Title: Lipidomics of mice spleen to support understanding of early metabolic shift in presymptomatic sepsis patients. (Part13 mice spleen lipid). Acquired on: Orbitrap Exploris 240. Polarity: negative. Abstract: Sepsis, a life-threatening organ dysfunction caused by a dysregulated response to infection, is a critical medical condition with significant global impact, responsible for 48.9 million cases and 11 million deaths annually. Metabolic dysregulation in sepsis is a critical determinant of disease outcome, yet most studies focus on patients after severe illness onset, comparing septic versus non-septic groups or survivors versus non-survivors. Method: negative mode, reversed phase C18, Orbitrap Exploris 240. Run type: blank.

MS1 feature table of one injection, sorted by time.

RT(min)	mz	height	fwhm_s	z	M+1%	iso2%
16.10	798.806	2.3e4	9	-	-	-
16.10	647.799	2.2e4	12	-	-	-
16.11	637.834	2.8e4	58	-	-	-
16.12	634.822	3.2e4	38	-	-	-
16.12	411.881	2.4e4	19	-	-	-
16.13	608.193	2.2e4	9	-	-	-
16.14	987.697	2.2e4	12	-	-	-
16.14	552.856	2.2e4	7	-	-	-
16.16	696.861	2.4e4	5	-	-	-
16.16	513.169	2.3e4	15	-	-	-
16.16	485.886	2.2e4	25	-	-	-
16.18	543.845	2.9e4	7	-	-	-
16.18	792.787	2.4e4	3	-	-	-
16.18	553.874	2.4e4	19	-	-	-
16.18	495.109	2.3e4	5	-	-	-
16.18	988.700	2.2e4	5	-	-	-
16.21	520.838	2.3e4	34	-	-	-
16.21	666.060	2.2e4	19	-	-	-
16.22	565.834	2.5e4	26	-	-	-
16.22	860.776	2.2e4	22	-	-	-
16.23	797.736	3.5e4	7	-	-	-
16.23	502.850	2.4e4	20	-	-	-
16.23	286.922	2.1e4	51	-	-	-
16.24	725.814	2.5e4	23	-	-	-
16.24	617.227	2.2e4	38	-	-	-
16.25	770.716	3.0e4	5	-	-	-
16.25	844.800	2.7e4	27	-	-	-
16.25	341.109	2.3e4	16	-	-	-
16.26	780.746	4.8e4	6	-	-	-
16.26	363.942	3.1e4	24	-	-	-
16.26	257.919	2.3e4	36	-	-	-
16.26	323.997	2.3e4	10	-	-	-
16.28	824.770	3.5e4	5	1	73	-
16.28	456.132	2.7e4	38	-	-	-
16.28	387.876	2.2e4	37	-	-	-
16.30	652.801	2.6e4	12	-	-	-
16.30	782.831	2.6e4	18	-	-	-
16.30	278.829	2.4e4	5	-	-	-
16.30	805.624	2.2e4	12	-	-	-
16.31	420.841	3.4e4	19	-	-	-
16.31	515.114	2.9e4	11	-	-	-
16.31	426.848	2.6e4	11	-	-	-
16.32	679.818	2.2e4	24	-	-	-
16.32	236.929	2.1e4	16	-	-	-
16.33	637.834	2.9e4	105	-	-	-
16.33	735.844	2.6e4	34	-	-	-
16.34	659.825	2.6e4	49	-	-	-
16.34	434.862	2.4e4	16	-	-	-
16.35	544.185	3.4e4	20	-	-	-
16.35	493.112	2.6e4	11	-	-	-
16.35	731.832	2.4e4	11	-	-	-
16.35	322.893	2.4e4	15	-	-	-
16.35	591.838	2.4e4	59	-	-	-
16.35	312.875	2.2e4	16	-	-	-
16.35	803.830	2.1e4	11	-	-	-
16.36	223.840	2.6e4	11	-	-	-
16.36	265.886	2.3e4	39	-	-	-
16.36	773.808	2.1e4	9	-	-	-
16.36	648.853	2.1e4	11	-	-	-
16.37	725.814	3.2e4	18	-	-	-
16.37	710.824	2.9e4	12	-	-	-
16.37	317.965	2.3e4	17	-	-	-
16.38	630.810	3.4e4	80	-	-	-
16.38	798.804	2.7e4	7	-	-	-
16.38	836.617	2.6e4	5	-	-	-
16.38	488.887	2.5e4	38	-	-	-
16.38	514.164	2.5e4	16	-	-	-
16.38	565.281	2.3e4	46	-	-	-
16.38	794.761	2.3e4	5	-	-	-
16.40	581.526	3.1e4	15	-	-	-
16.40	921.712	2.7e4	7	-	-	-
16.40	489.214	2.4e4	16	-	-	-
16.40	838.785	2.3e4	17	-	-	-
16.41	631.820	2.7e4	38	-	-	-
16.43	455.863	2.4e4	15	-	-	-
16.43	411.881	2.1e4	9	-	-	-
16.43	689.847	2.1e4	5	-	-	-
16.44	320.875	3.1e4	65	-	-	-
16.44	624.862	2.4e4	24	-	-	-
16.44	792.861	2.3e4	18	-	-	-
16.45	416.075	2.1e4	12	-	-	-
16.46	626.253	2.9e4	64	-	-	-
16.46	233.931	2.7e4	25	-	-	-
16.46	272.959	2.2e4	42	-	-	-
16.48	793.802	3.1e4	8	-	-	-
16.49	702.811	2.5e4	17	-	-	-
16.49	323.997	2.2e4	18	-	-	-
16.52	364.939	3.2e4	18	-	-	-
16.53	945.650	3.4e4	52	-	-	-
16.54	808.775	4.2e4	5	1	44	-
16.54	498.916	3.9e4	95	-	-	-
16.54	987.697	2.9e4	22	1	88	-
16.54	396.891	2.3e4	5	-	-	-
16.55	339.915	2.6e4	25	-	-	-
16.57	653.814	2.7e4	71	-	-	-
16.57	428.845	2.1e4	3	-	-	-
16.58	792.789	3.1e4	17	-	-	-
16.58	547.857	2.6e4	13	-	-	-
16.58	404.882	2.3e4	15	-	-	-
16.59	318.937	3.7e4	7	-	-	-
16.62	634.891	3.7e4	32	-	-	-
16.63	563.835	2.2e4	53	-	-	-
16.64	317.892	2.6e4	39	-	-	-
16.64	735.844	2.6e4	19	-	-	-
16.64	766.785	2.5e4	10	-	-	-
16.65	438.874	3.1e4	55	-	-	-
16.65	350.928	2.3e4	18	-	-	-
16.65	495.109	2.2e4	26	-	-	-
16.66	352.912	5.5e4	207	-	-	-
16.66	359.973	2.2e4	16	-	-	-
16.66	850.818	2.2e4	6	-	-	-
16.67	921.711	2.7e4	11	-	-	-
16.68	488.887	2.3e4	9	-	-	-
16.68	513.169	2.1e4	27	-	-	-
16.69	987.696	3.3e4	10	-	-	-
16.69	522.195	3.0e4	71	-	-	-
16.69	290.873	2.4e4	34	-	-	-
16.69	430.860	2.4e4	22	-	-	-
16.69	596.840	2.2e4	16	-	-	-
16.70	631.821	2.6e4	12	-	-	-
16.70	425.865	2.5e4	20	-	-	-
16.70	493.111	2.3e4	19	-	-	-
16.70	351.941	2.3e4	7	-	-	-
16.70	770.797	2.2e4	15	-	-	-
16.71	583.892	2.4e4	11	-	-	-
16.71	365.885	2.3e4	36	-	-	-
16.73	793.803	2.1e4	12	-	-	-
16.75	322.873	2.3e4	7	-	-	-
16.75	475.886	2.3e4	34	-	-	-
16.75	418.915	2.3e4	6	-	-	-
16.76	208.937	2.5e4	9	-	-	-
16.77	360.857	2.8e4	20	-	-	-
16.78	565.834	2.7e4	28	-	-	-
16.79	453.867	3.3e4	22	-	-	-
16.79	521.854	3.2e4	124	-	-	-
16.79	523.850	2.4e4	36	-	-	-
16.79	456.879	2.3e4	4	-	-	-
16.79	417.899	2.2e4	8	-	-	-
16.80	657.828	3.4e4	26	-	-	-
16.80	574.177	3.0e4	20	-	-	-
16.80	453.926	2.1e4	9	-	-	-
16.81	802.816	2.3e4	7	-	-	-
16.82	515.114	3.3e4	5	-	-	-
16.82	394.175	2.6e4	38	-	-	-
16.82	266.968	2.2e4	15	-	-	-
16.83	772.800	2.6e4	44	-	-	-
16.83	727.813	2.1e4	10	-	-	-
16.85	589.841	4.1e4	5	-	-	-
16.85	702.810	3.1e4	15	-	-	-
16.86	786.843	4.7e4	12	-	-	-
16.86	284.925	4.2e4	55	-	-	-
16.86	574.849	3.3e4	65	-	-	-
16.86	850.822	3.1e4	3	-	-	-
16.86	632.807	2.7e4	16	-	-	-
16.86	628.874	2.6e4	20	-	-	-
16.86	652.803	2.2e4	20	-	-	-
16.87	227.894	4.2e4	11	-	-	-
16.87	642.836	3.5e4	26	-	-	-
16.87	562.823	3.1e4	29	-	-	-
16.87	798.806	3.1e4	14	-	-	-
16.87	735.844	3.1e4	42	-	-	-
16.87	741.862	2.6e4	13	-	-	-
16.88	344.135	4.8e4	9	-	-	-
16.88	530.867	4.3e4	13	-	-	-
16.88	311.944	3.9e4	32	-	-	-
16.88	273.918	3.6e4	15	-	-	-
16.88	734.829	3.5e4	74	-	-	-
16.88	241.946	3.3e4	11	-	-	-
16.88	679.818	3.1e4	9	-	-	-
16.88	700.793	3.1e4	8	-	-	-
16.88	478.390	3.0e4	11	-	-	-
16.88	656.814	3.0e4	35	-	-	-
16.88	497.846	2.9e4	31	-	-	-
16.88	515.133	2.7e4	13	-	-	-
16.88	405.268	2.4e4	9	-	-	-
16.88	523.850	2.4e4	27	-	-	-
16.88	624.861	2.4e4	10	-	-	-
16.88	584.815	2.4e4	14	-	-	-
16.88	459.326	2.3e4	7	-	-	-
16.88	324.869	2.2e4	20	-	-	-
16.88	248.969	2.2e4	8	-	-	-
16.89	708.826	5.0e4	76	-	-	-
16.89	354.911	4.8e4	25	-	-	-
16.89	216.937	4.7e4	38	-	-	-
16.89	358.860	4.7e4	6	-	-	-
16.89	531.883	4.6e4	67	-	-	-
16.89	770.796	2.8e4	4	-	-	-
16.89	341.109	2.3e4	30	-	-	-
16.89	242.176	2.2e4	5	-	-	-
16.89	766.786	2.2e4	8	-	-	-
16.89	244.888	2.1e4	7	-	-	-
16.90	346.882	4.6e4	10	-	-	-
16.90	449.312	4.1e4	9	-	-	-
16.90	296.951	2.8e4	11	-	-	-
16.90	295.955	2.8e4	17	-	-	-
16.90	705.821	2.7e4	52	-	-	-
16.90	274.982	2.5e4	16	-	-	-
16.90	334.898	2.2e4	16	-	-	-
16.90	624.802	2.2e4	14	-	-	-
16.90	710.824	2.2e4	12	-	-	-
16.91	581.527	4.4e4	8	-	-	-
16.91	588.827	2.7e4	24	-	-	-
16.91	637.588	2.5e4	5	-	-	-
16.91	390.879	2.4e4	33	-	-	-
16.91	239.067	2.2e4	16	-	-	-
16.91	220.871	2.1e4	6	-	-	-
16.92	694.785	2.8e4	17	-	-	-
16.92	495.108	2.8e4	11	-	-	-
16.92	247.983	2.3e4	7	-	-	-
16.92	597.136	2.3e4	6	-	-	-
16.92	223.886	2.2e4	13	-	-	-
16.93	988.701	3.5e4	19	-	-	-
16.93	698.798	3.2e4	33	-	-	-
16.93	773.809	2.8e4	20	-	-	-
16.93	583.119	2.2e4	3	-	-	-
16.94	456.879	2.6e4	10	-	-	-
16.94	574.178	2.4e4	9	-	-	-
16.94	489.214	2.1e4	19	-	-	-
16.96	987.697	3.4e4	8	-	-	-
16.96	349.912	2.1e4	7	-	-	-
16.97	294.885	2.2e4	9	-	-	-
16.97	720.790	2.1e4	28	-	-	-
16.98	565.282	2.1e4	20	-	-	-
17.00	633.821	2.5e4	5	-	-	-
17.00	789.789	2.4e4	13	-	-	-
17.02	515.114	2.2e4	5	-	-	-
17.03	327.180	2.7e4	29	-	-	-
17.03	475.886	2.5e4	3	-	-	-
17.04	792.789	2.8e4	20	-	-	-
17.04	741.862	2.6e4	11	-	-	-
17.04	679.820	2.3e4	9	-	-	-
17.05	337.205	2.2e4	8	-	-	-
17.07	667.857	3.6e4	107	-	-	-
17.07	320.875	2.5e4	37	-	-	-
17.07	558.810	2.4e4	9	-	-	-
17.07	416.074	2.3e4	12	-	-	-
17.07	282.941	2.1e4	11	-	-	-
17.09	247.983	2.3e4	10	-	-	-
17.09	706.814	2.2e4	10	-	-	-
17.09	250.976	2.1e4	11	-	-	-
17.10	495.848	2.6e4	14	-	-	-
17.11	498.848	2.8e4	11	-	-	-
17.11	653.815	2.5e4	5	-	-	-
17.12	379.932	4.2e4	4	-	-	-
17.12	218.934	2.1e4	23	-	-	-
17.13	854.830	3.1e4	82	-	-	-
17.13	631.822	2.6e4	8	-	-	-
17.13	488.828	2.5e4	43	-	-	-
17.13	418.071	2.1e4	7	-	-	-
17.14	506.132	2.3e4	12	-	-	-
17.15	494.836	2.9e4	25	-	-	-
17.15	844.802	2.7e4	26	-	-	-
17.15	286.922	2.7e4	32	-	-	-
17.16	565.282	2.6e4	3	-	-	-
17.16	383.190	2.2e4	33	-	-	-
17.18	628.874	2.4e4	22	-	-	-
17.18	597.134	2.2e4	12	-	-	-
17.20	296.951	2.6e4	16	-	-	-
17.20	860.777	2.6e4	8	-	-	-
17.20	515.114	2.2e4	4	-	-	-
17.21	341.109	2.4e4	34	-	-	-
17.21	497.847	2.2e4	15	-	-	-
17.22	303.913	3.1e4	20	-	-	-
17.22	724.801	2.7e4	41	-	-	-
17.22	860.848	2.7e4	11	-	-	-
17.22	239.067	2.4e4	6	-	-	-
17.23	574.178	2.9e4	7	-	-	-
17.23	265.886	2.5e4	57	-	-	-
17.23	487.306	2.5e4	11	-	-	-
17.24	584.815	3.2e4	7	-	-	-
17.24	363.942	3.2e4	13	-	-	-
17.24	558.810	2.7e4	36	-	-	-
17.24	475.175	2.5e4	69	-	-	-
17.24	489.214	2.3e4	5	-	-	-
17.24	356.923	2.1e4	20	-	-	-
17.25	657.828	2.9e4	18	-	-	-
17.25	543.846	2.7e4	16	-	-	-
17.25	632.807	2.4e4	11	-	-	-
17.25	799.820	2.2e4	8	-	-	-
17.25	866.792	2.1e4	10	-	-	-
17.26	351.942	2.3e4	38	-	-	-
17.26	543.874	2.2e4	7	-	-	-
17.27	571.869	2.5e4	11	-	-	-
17.27	694.785	2.2e4	10	-	-	-
17.27	245.893	2.1e4	9	-	-	-
17.29	556.874	2.8e4	110	-	-	-
17.30	236.929	2.7e4	15	-	-	-
17.31	505.137	2.8e4	7	-	-	-
17.31	792.787	2.6e4	7	-	-	-
17.31	808.834	2.4e4	7	-	-	-
17.32	630.811	2.9e4	9	-	-	-
17.32	475.886	2.8e4	24	-	-	-
17.32	987.791	2.6e4	4	-	-	-
17.32	552.856	2.6e4	6	-	-	-
17.32	552.822	2.5e4	8	-	-	-
17.32	315.965	2.2e4	5	-	-	-
17.33	652.803	2.5e4	28	-	-	-
17.33	574.177	2.2e4	4	-	-	-
17.34	702.878	2.4e4	15	-	-	-
17.36	805.625	2.7e4	5	-	-	-
17.36	710.824	2.2e4	18	-	-	-
17.37	657.829	3.0e4	3	-	-	-
17.37	574.849	2.6e4	43	-	-	-
17.37	475.857	2.2e4	17	-	-	-
17.38	741.861	2.6e4	11	-	-	-
17.38	365.885	2.3e4	4	-	-	-
17.39	284.899	3.1e4	56	-	-	-
17.39	274.982	2.4e4	20	-	-	-
17.41	517.112	2.7e4	13	-	-	-
17.41	456.879	2.5e4	35	-	-	-
17.41	705.821	2.4e4	13	-	-	-
17.41	290.873	2.2e4	24	-	-	-
17.41	292.871	2.1e4	9	-	-	-
17.42	323.997	2.6e4	11	-	-	-
17.43	716.841	2.5e4	5	-	-	-
17.43	720.789	2.5e4	13	-	-	-
17.43	449.855	2.4e4	13	-	-	-
17.44	766.785	2.9e4	14	-	-	-
17.44	721.802	2.4e4	22	-	-	-
17.44	455.863	2.2e4	26	-	-	-
17.44	337.205	2.1e4	26	-	-	-
17.45	556.874	3.1e4	34	-	-	-
17.45	426.848	2.7e4	30	-	-	-
17.45	666.060	2.5e4	13	-	-	-
17.46	264.934	2.9e4	50	-	-	-
17.46	624.861	2.9e4	26	-	-	-
17.46	488.887	2.7e4	46	-	-	-
17.46	624.801	2.2e4	6	-	-	-
17.47	301.863	2.6e4	26	-	-	-
17.47	490.824	2.4e4	8	-	-	-
17.48	543.846	2.3e4	18	-	-	-
17.49	711.838	3.4e4	12	-	-	-
17.49	274.960	2.1e4	12	-	-	-
17.50	630.811	4.2e4	10	-	-	-
17.50	528.852	2.4e4	3	-	-	-
17.50	628.874	2.3e4	5	-	-	-
17.50	523.851	2.1e4	9	-	-	-
17.52	252.927	2.2e4	19	-	-	-
17.53	792.789	2.3e4	13	-	-	-
17.53	436.895	2.3e4	7	-	-	-
17.53	418.916	2.2e4	13	-	-	-
17.53	460.864	2.2e4	7	-	-	-
17.53	410.812	2.2e4	22	-	-	-
17.54	808.833	2.8e4	15	-	-	-
17.55	789.789	2.3e4	16	-	-	-
17.55	809.851	2.2e4	5	-	-	-
17.55	626.253	2.1e4	7	-	-	-
17.56	717.784	2.4e4	8	-	-	-
17.57	513.170	2.2e4	5	-	-	-
17.57	390.880	2.1e4	15	-	-	-
17.58	702.877	2.5e4	7	-	-	-
17.58	631.822	2.2e4	9	-	-	-
17.58	327.180	2.1e4	36	-	-	-
17.59	381.868	2.5e4	35	-	-	-
17.60	569.846	3.1e4	14	-	-	-
17.60	597.135	2.2e4	8	-	-	-
17.62	565.834	3.0e4	60	-	-	-
17.62	461.881	2.6e4	53	-	-	-
17.62	295.955	2.6e4	48	-	-	-
17.62	706.812	2.5e4	16	-	-	-
17.64	657.828	2.6e4	41	-	-	-
17.65	383.143	2.6e4	42	-	-	-
17.65	844.801	2.5e4	32	-	-	-
17.66	694.784	2.5e4	22	-	-	-
17.66	596.840	2.3e4	8	-	-	-
17.66	528.852	2.2e4	7	-	-	-
17.67	562.823	2.7e4	44	-	-	-
17.67	456.132	2.1e4	28	-	-	-
17.67	639.857	2.1e4	16	-	-	-
17.67	535.288	2.1e4	13	-	-	-
17.68	489.214	2.7e4	24	-	-	-
17.68	274.960	2.3e4	7	-	-	-
17.68	788.777	2.2e4	19	-	-	-
17.68	349.912	2.2e4	5	-	-	-
17.68	710.824	2.1e4	6	-	-	-
17.69	305.936	5.0e4	228	-	-	-
17.69	475.886	2.3e4	10	-	-	-
17.71	485.886	3.0e4	53	-	-	-
17.71	588.826	2.5e4	11	-	-	-
17.71	805.624	2.5e4	5	-	-	-
17.74	666.060	2.7e4	16	-	-	-
17.74	245.893	2.2e4	22	-	-	-
17.74	854.829	2.1e4	8	-	-	-
17.75	711.838	3.6e4	7	-	-	-
17.75	274.982	2.5e4	61	-	-	-
17.75	634.822	2.4e4	7	-	-	-
17.75	642.837	2.4e4	9	-	-	-
17.75	513.169	2.2e4	5	-	-	-
17.75	408.887	2.2e4	4	-	-	-
17.75	410.812	2.1e4	5	-	-	-
17.77	490.824	2.6e4	7	-	-	-
17.77	495.848	2.1e4	12	-	-	-
17.78	799.820	2.2e4	34	-	-	-
17.79	597.134	2.7e4	24	-	-	-
17.79	226.978	2.5e4	26	-	-	-
17.79	659.826	2.5e4	8	-	-	-
17.79	535.288	2.4e4	9	-	-	-
17.79	282.941	2.4e4	11	-	-	-
17.79	488.887	2.3e4	9	-	-	-
17.80	725.814	3.1e4	7	-	-	-
